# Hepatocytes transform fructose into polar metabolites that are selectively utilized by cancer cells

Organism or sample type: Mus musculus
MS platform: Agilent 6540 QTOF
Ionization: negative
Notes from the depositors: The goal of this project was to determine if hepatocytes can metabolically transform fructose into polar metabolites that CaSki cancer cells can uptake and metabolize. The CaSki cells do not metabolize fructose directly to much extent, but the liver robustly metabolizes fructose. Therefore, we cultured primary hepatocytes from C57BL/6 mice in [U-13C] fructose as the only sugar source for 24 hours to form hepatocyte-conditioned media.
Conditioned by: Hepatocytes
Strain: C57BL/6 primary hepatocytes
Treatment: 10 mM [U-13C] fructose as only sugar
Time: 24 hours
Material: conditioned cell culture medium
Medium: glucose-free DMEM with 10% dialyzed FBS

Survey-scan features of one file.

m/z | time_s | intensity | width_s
394.980 | 268 | 2.9e3 | 144
456.843 | 268 | 1.3e3 | 7
78.920 | 268 | 1.3e3 | 27
544.972 | 268 | 1.2e3 | 118
523.943 | 268 | 1.0e3 | 10
901.263 | 268 | 8.6e2 | 9
282.980 | 268 | 7.2e2 | 7
140.923 | 269 | 2.0e3 | 24
250.034 | 269 | 1.7e3 | 12
171.850 | 269 | 1.0e3 | 25
614.811 | 269 | 8.0e2 | 17
1060.227 | 269 | 7.8e2 | 13
1007.244 | 269 | 7.1e2 | 12
895.376 | 269 | 6.8e2 | 10
169.852 | 270 | 2.9e3 | 23
490.968 | 270 | 1.1e3 | 18
185.974 | 270 | 1.1e3 | 43
328.905 | 270 | 7.8e2 | 12
257.985 | 270 | 7.4e2 | 8
324.980 | 271 | 1.5e3 | 42
507.837 | 271 | 1.5e3 | 6
80.917 | 271 | 1.4e3 | 27
977.805 | 271 | 1.3e3 | 8
350.877 | 271 | 1.3e3 | 8
268.742 | 271 | 1.2e3 | 29
974.250 | 271 | 9.6e2 | 20
58.030 | 271 | 9.4e2 | 85
105.942 | 271 | 9.0e2 | 9
1113.197 | 271 | 8.5e2 | 29
1015.681 | 271 | 7.3e2 | 14
215.078 | 272 | 1.4e3 | 17
250.029 | 272 | 1.3e3 | 11
594.965 | 272 | 1.2e3 | 28
382.010 | 272 | 1.1e3 | 19
699.905 | 272 | 9.7e2 | 7
222.775 | 272 | 8.0e2 | 10
1133.189 | 272 | 7.1e2 | 15
444.429 | 272 | 6.8e2 | 7
310.881 | 273 | 1.7e3 | 43
442.875 | 273 | 1.1e3 | 12
160.948 | 273 | 1.1e3 | 12
924.826 | 273 | 9.9e2 | 13
944.822 | 273 | 8.6e2 | 9
944.939 | 273 | 8.4e2 | 10
392.829 | 273 | 7.7e2 | 11
785.876 | 273 | 7.6e2 | 9
1083.775 | 274 | 1.6e3 | 20
185.082 | 274 | 1.6e3 | 6
266.744 | 274 | 1.3e3 | 20
1229.727 | 274 | 1.2e3 | 8
997.791 | 274 | 1.0e3 | 8
488.974 | 274 | 9.9e2 | 24
115.002 | 274 | 8.6e2 | 13
1167.751 | 274 | 8.5e2 | 10
1007.227 | 274 | 8.4e2 | 14
276.044 | 274 | 8.2e2 | 7
259.132 | 274 | 7.8e2 | 26
1295.705 | 274 | 7.2e2 | 15
659.914 | 275 | 2.1e3 | 17
758.763 | 275 | 1.8e3 | 8
444.977 | 275 | 1.8e3 | 58
871.841 | 275 | 1.4e3 | 15
1123.756 | 275 | 1.0e3 | 19
1229.737 | 275 | 1.0e3 | 15
294.182 | 275 | 9.1e2 | 45
253.218 | 275 | 8.3e2 | 16
1050.778 | 275 | 8.1e2 | 10
548.838 | 275 | 7.7e2 | 27
355.881 | 275 | 7.5e2 | 5
636.358 | 275 | 7.5e2 | 9
1219.145 | 275 | 7.1e2 | 13
593.945 | 276 | 2.9e3 | 19
236.055 | 276 | 2.2e3 | 19
1189.741 | 276 | 1.2e3 | 14
508.836 | 276 | 1.1e3 | 8
911.836 | 276 | 9.2e2 | 17
921.254 | 276 | 8.9e2 | 9
1103.750 | 276 | 7.6e2 | 10
339.200 | 276 | 7.5e2 | 8
838.864 | 276 | 7.1e2 | 12
116.934 | 277 | 2.6e3 | 36
106.006 | 277 | 1.6e3 | 37
254.063 | 277 | 1.3e3 | 10
765.880 | 277 | 1.2e3 | 15
977.817 | 277 | 1.1e3 | 16
1123.771 | 277 | 1.0e3 | 14
342.021 | 277 | 9.4e2 | 11
1017.795 | 277 | 8.9e2 | 12
699.913 | 277 | 8.7e2 | 7
997.805 | 277 | 8.6e2 | 15
924.813 | 277 | 7.7e2 | 9
98.968 | 277 | 7.6e2 | 12
157.126 | 277 | 7.5e2 | 14
391.445 | 277 | 7.0e2 | 10
1136.746 | 277 | 6.9e2 | 14
447.984 | 278 | 2.0e3 | 18
167.854 | 278 | 1.7e3 | 24
105.019 | 278 | 1.3e3 | 16
152.007 | 278 | 1.2e3 | 21
603.374 | 278 | 1.2e3 | 12
656.350 | 278 | 1.1e3 | 9
891.834 | 278 | 9.5e2 | 16
122.001 | 278 | 8.2e2 | 16
131.191 | 278 | 7.7e2 | 5
1030.786 | 278 | 7.6e2 | 7
149.001 | 278 | 6.9e2 | 9
171.964 | 279 | 1.3e3 | 33
494.975 | 279 | 1.1e3 | 14
174.962 | 279 | 1.0e3 | 16
105.936 | 279 | 1.0e3 | 13
281.253 | 279 | 9.1e2 | 15
1037.663 | 279 | 8.9e2 | 28
507.842 | 280 | 1.4e3 | 28
142.016 | 280 | 1.3e3 | 27
237.126 | 280 | 1.0e3 | 15
840.715 | 280 | 9.7e2 | 65
134.977 | 280 | 9.5e2 | 9
921.271 | 280 | 9.0e2 | 17
1060.214 | 280 | 7.9e2 | 8
848.287 | 281 | 1.3e3 | 35
206.048 | 281 | 1.1e3 | 23
131.186 | 281 | 7.0e2 | 8
348.883 | 282 | 1.8e3 | 10
378.889 | 282 | 1.5e3 | 30
815.302 | 282 | 1.3e3 | 37
408.860 | 282 | 9.8e2 | 30
205.868 | 282 | 7.1e2 | 12
238.930 | 282 | 7.0e2 | 13
310.882 | 283 | 1.9e3 | 30
982.007 | 283 | 1.2e3 | 53
95.063 | 283 | 9.2e2 | 10
416.850 | 284 | 1.7e3 | 21
378.893 | 284 | 1.4e3 | 10
522.814 | 284 | 9.4e2 | 22
381.202 | 284 | 8.3e2 | 11
994.941 | 284 | 8.2e2 | 18
946.688 | 284 | 7.3e2 | 13
375.878 | 284 | 7.0e2 | 9
196.942 | 285 | 9.3e2 | 50
244.911 | 286 | 1.6e3 | 47
877.715 | 286 | 1.2e3 | 19
868.281 | 286 | 9.8e2 | 6
1003.677 | 286 | 8.0e2 | 19
614.803 | 286 | 7.1e2 | 20
719.777 | 286 | 6.9e2 | 10
230.988 | 287 | 1.6e3 | 16
526.830 | 287 | 1.1e3 | 19
1089.645 | 287 | 9.9e2 | 16
149.005 | 287 | 8.5e2 | 10
873.389 | 287 | 7.3e2 | 9
80.014 | 287 | 7.2e2 | 26
166.057 | 288 | 2.7e3 | 83
204.916 | 288 | 2.4e3 | 62
140.929 | 288 | 1.5e3 | 6
227.205 | 288 | 1.4e3 | 49
368.888 | 288 | 1.2e3 | 26
143.108 | 288 | 8.6e2 | 11
654.799 | 288 | 7.0e2 | 21
897.709 | 289 | 1.2e3 | 18
135.947 | 289 | 1.1e3 | 50
1109.639 | 289 | 7.9e2 | 11
950.687 | 290 | 1.1e3 | 17
311.173 | 290 | 1.1e3 | 19
562.859 | 290 | 1.0e3 | 18
983.682 | 290 | 9.5e2 | 22
1056.654 | 290 | 8.5e2 | 14
613.308 | 290 | 8.4e2 | 10
944.024 | 290 | 7.2e2 | 8
237.939 | 290 | 7.2e2 | 19
222.102 | 290 | 7.1e2 | 7
1015.699 | 290 | 6.9e2 | 11
340.910 | 290 | 6.9e2 | 7
116.957 | 291 | 1.9e3 | 38
91.024 | 291 | 1.3e3 | 58
1117.644 | 291 | 8.0e2 | 15
216.835 | 291 | 6.9e2 | 11
456.839 | 292 | 1.3e3 | 38
212.838 | 292 | 1.3e3 | 18
844.729 | 292 | 1.3e3 | 27
480.859 | 292 | 1.0e3 | 13
222.794 | 292 | 9.7e2 | 14
1001.338 | 292 | 7.6e2 | 10
800.729 | 292 | 7.0e2 | 10
377.985 | 292 | 6.8e2 | 7
628.781 | 293 | 8.8e2 | 13
116.949 | 294 | 2.1e3 | 5
214.074 | 294 | 1.4e3 | 9
187.101 | 294 | 1.0e3 | 19
355.877 | 294 | 8.1e2 | 8
214.835 | 295 | 1.4e3 | 29
402.873 | 295 | 1.3e3 | 7
174.959 | 295 | 1.1e3 | 15
641.778 | 295 | 9.8e2 | 14
280.985 | 295 | 9.7e2 | 6
522.808 | 295 | 9.7e2 | 21
417.979 | 295 | 8.9e2 | 12
250.943 | 295 | 7.0e2 | 12
1134.615 | 296 | 1.1e3 | 18
312.018 | 296 | 9.7e2 | 12
661.776 | 296 | 7.9e2 | 7
747.744 | 296 | 7.4e2 | 16
335.906 | 297 | 1.7e3 | 8
250.038 | 297 | 1.2e3 | 7
143.034 | 297 | 1.2e3 | 8
767.746 | 297 | 9.2e2 | 10
195.040 | 297 | 9.1e2 | 8
256.055 | 297 | 7.8e2 | 5
507.836 | 298 | 1.2e3 | 18
714.760 | 298 | 1.1e3 | 12
694.762 | 298 | 1.0e3 | 10
272.026 | 298 | 9.8e2 | 7
608.793 | 298 | 9.4e2 | 9
820.728 | 298 | 7.8e2 | 7
152.006 | 298 | 7.7e2 | 7
342.101 | 298 | 7.1e2 | 19
853.715 | 298 | 7.1e2 | 11
204.919 | 299 | 2.2e3 | 19
178.842 | 299 | 1.3e3 | 13
134.974 | 299 | 1.0e3 | 6
190.946 | 300 | 1.7e3 | 15
494.971 | 300 | 1.2e3 | 9
227.204 | 300 | 1.1e3 | 20
127.900 | 300 | 9.8e2 | 34
988.652 | 300 | 9.6e2 | 12
250.939 | 300 | 7.5e2 | 8
1028.649 | 301 | 1.2e3 | 14
343.892 | 301 | 1.1e3 | 14
230.985 | 301 | 1.1e3 | 10
670.761 | 301 | 1.0e3 | 15
1030.645 | 301 | 9.1e2 | 13
350.873 | 302 | 2.2e3 | 45
244.910 | 302 | 1.3e3 | 5
776.727 | 302 | 1.2e3 | 20
1152.583 | 302 | 1.1e3 | 11
490.974 | 302 | 8.5e2 | 18
882.692 | 302 | 7.9e2 | 10
393.863 | 302 | 7.8e2 | 6
114.944 | 303 | 2.5e3 | 5
220.924 | 303 | 1.4e3 | 5
176.846 | 303 | 9.2e2 | 14
396.866 | 303 | 9.0e2 | 18
1048.610 | 303 | 8.9e2 | 12
564.796 | 304 | 2.5e3 | 21
284.273 | 304 | 1.8e3 | 15
816.720 | 304 | 1.3e3 | 11
1046.617 | 304 | 1.2e3 | 15
178.846 | 304 | 1.0e3 | 11
121.035 | 304 | 8.8e2 | 10
223.799 | 304 | 8.8e2 | 14
176.843 | 304 | 8.6e2 | 8
500.821 | 305 | 1.7e3 | 19
604.787 | 305 | 1.4e3 | 18
143.110 | 305 | 8.0e2 | 8
180.844 | 306 | 8.1e2 | 8
728.724 | 306 | 7.6e2 | 12
371.024 | 307 | 1.2e3 | 24
257.939 | 307 | 7.8e2 | 6
330.886 | 307 | 7.7e2 | 18
460.827 | 308 | 2.7e3 | 16
331.033 | 308 | 1.5e3 | 20
556.785 | 308 | 1.4e3 | 17
444.979 | 308 | 1.4e3 | 8
710.753 | 308 | 1.1e3 | 13
730.715 | 308 | 8.4e2 | 10
476.990 | 308 | 7.7e2 | 13
116.956 | 309 | 2.4e3 | 29
220.921 | 309 | 1.6e3 | 5
542.959 | 309 | 6.9e2 | 17
518.783 | 310 | 1.9e3 | 13
452.816 | 310 | 1.8e3 | 23
256.060 | 310 | 1.1e3 | 10
558.780 | 310 | 1.1e3 | 15
436.996 | 310 | 9.7e2 | 18
323.014 | 310 | 7.5e2 | 10
516.790 | 311 | 2.7e3 | 19
265.060 | 311 | 1.7e3 | 17
202.888 | 311 | 1.4e3 | 7
622.752 | 311 | 1.2e3 | 13
281.250 | 311 | 9.7e2 | 30
143.032 | 311 | 8.8e2 | 5
92.035 | 311 | 8.8e2 | 38
510.774 | 312 | 1.7e3 | 19
223.053 | 312 | 1.4e3 | 17
574.751 | 312 | 1.2e3 | 12
119.954 | 312 | 1.0e3 | 17
568.734 | 312 | 8.8e2 | 21
494.969 | 313 | 1.8e3 | 17
185.079 | 313 | 1.2e3 | 8
544.965 | 313 | 9.1e2 | 28
616.736 | 313 | 7.0e2 | 12
300.849 | 313 | 7.0e2 | 8
205.089 | 313 | 6.8e2 | 7
412.822 | 314 | 3.0e3 | 17
402.813 | 314 | 2.5e3 | 27
388.986 | 314 | 9.7e2 | 16
588.695 | 314 | 8.7e2 | 6
490.967 | 314 | 8.5e2 | 29
566.761 | 314 | 8.5e2 | 6
522.737 | 314 | 7.1e2 | 6
362.819 | 315 | 2.6e3 | 25
468.784 | 315 | 2.5e3 | 19
242.885 | 315 | 1.5e3 | 23
230.984 | 315 | 1.1e3 | 11
634.708 | 315 | 7.9e2 | 12
136.914 | 316 | 2.4e3 | 6
470.779 | 316 | 2.2e3 | 17
239.062 | 316 | 1.6e3 | 11
324.982 | 316 | 1.4e3 | 51
181.039 | 316 | 1.2e3 | 12
526.742 | 316 | 1.2e3 | 18
388.838 | 316 | 7.6e2 | 8
256.063 | 317 | 1.4e3 | 6
464.771 | 317 | 1.2e3 | 15
520.734 | 317 | 1.2e3 | 9
319.000 | 317 | 7.7e2 | 6
404.809 | 318 | 2.4e3 | 25
95.981 | 318 | 1.4e3 | 15
508.779 | 318 | 1.3e3 | 19
75.054 | 318 | 9.3e2 | 13
138.861 | 318 | 6.9e2 | 18
364.815 | 319 | 2.6e3 | 27
261.045 | 319 | 2.5e3 | 21
106.006 | 319 | 1.9e3 | 110
284.271 | 319 | 1.8e3 | 42
576.741 | 319 | 1.7e3 | 17
586.692 | 319 | 1.1e3 | 20
462.768 | 320 | 1.9e3 | 24
366.809 | 320 | 1.0e3 | 18
530.724 | 320 | 9.7e2 | 7
262.868 | 320 | 7.7e2 | 9
127.898 | 320 | 6.8e2 | 11
480.733 | 321 | 2.3e3 | 26
424.770 | 321 | 1.5e3 | 12
119.036 | 321 | 1.4e3 | 8
121.032 | 321 | 1.2e3 | 13
300.840 | 321 | 1.2e3 | 17
586.700 | 321 | 1.0e3 | 13
308.848 | 321 | 9.9e2 | 10
238.977 | 321 | 9.8e2 | 18
474.730 | 321 | 9.3e2 | 7
580.685 | 321 | 9.3e2 | 12
584.702 | 321 | 9.1e2 | 15
588.677 | 321 | 7.9e2 | 12
248.069 | 321 | 7.5e2 | 6
314.814 | 322 | 2.7e3 | 35
239.066 | 322 | 1.4e3 | 25
536.695 | 322 | 1.2e3 | 26
416.764 | 322 | 1.2e3 | 7
99.972 | 322 | 1.1e3 | 20
146.980 | 322 | 7.6e2 | 6
260.849 | 323 | 2.7e3 | 29
202.889 | 323 | 2.2e3 | 34
420.778 | 323 | 2.1e3 | 12
538.693 | 323 | 1.7e3 | 23
520.726 | 323 | 1.3e3 | 15
300.844 | 323 | 1.2e3 | 17
458.837 | 323 | 1.1e3 | 6
202.931 | 323 | 9.2e2 | 17
230.993 | 323 | 8.7e2 | 6
636.653 | 323 | 7.0e2 | 5
93.010 | 324 | 1.4e3 | 7
284.275 | 324 | 1.2e3 | 13
124.006 | 324 | 1.0e3 | 13
358.798 | 324 | 9.9e2 | 17
242.076 | 324 | 9.2e2 | 13
414.765 | 325 | 1.6e3 | 21
482.721 | 325 | 1.6e3 | 8
374.771 | 325 | 1.2e3 | 28
422.775 | 326 | 2.4e3 | 22
478.736 | 326 | 1.4e3 | 14
95.984 | 326 | 1.3e3 | 47
488.690 | 326 | 1.0e3 | 8
592.637 | 326 | 6.9e2 | 8
356.805 | 327 | 1.7e3 | 27
540.683 | 327 | 1.5e3 | 24
434.729 | 327 | 1.1e3 | 16
215.033 | 327 | 1.0e3 | 16
494.676 | 327 | 9.2e2 | 12
606.610 | 327 | 9.1e2 | 11
156.907 | 327 | 8.0e2 | 15
143.034 | 327 | 7.7e2 | 7
436.729 | 327 | 7.3e2 | 6
472.726 | 328 | 1.3e3 | 12
596.652 | 328 | 1.1e3 | 21
372.771 | 328 | 1.0e3 | 11
494.684 | 328 | 1.0e3 | 20
368.755 | 328 | 7.6e2 | 6
92.037 | 328 | 7.1e2 | 8
318.809 | 329 | 1.6e3 | 20
416.759 | 329 | 1.4e3 | 18
420.781 | 329 | 1.3e3 | 7
484.697 | 329 | 1.0e3 | 7
223.056 | 329 | 7.6e2 | 10
610.601 | 329 | 7.5e2 | 8
240.991 | 329 | 7.2e2 | 7
151.000 | 330 | 2.3e3 | 58
550.644 | 330 | 1.4e3 | 20
474.720 | 330 | 1.3e3 | 13
430.733 | 330 | 1.3e3 | 28
542.645 | 330 | 1.1e3 | 13
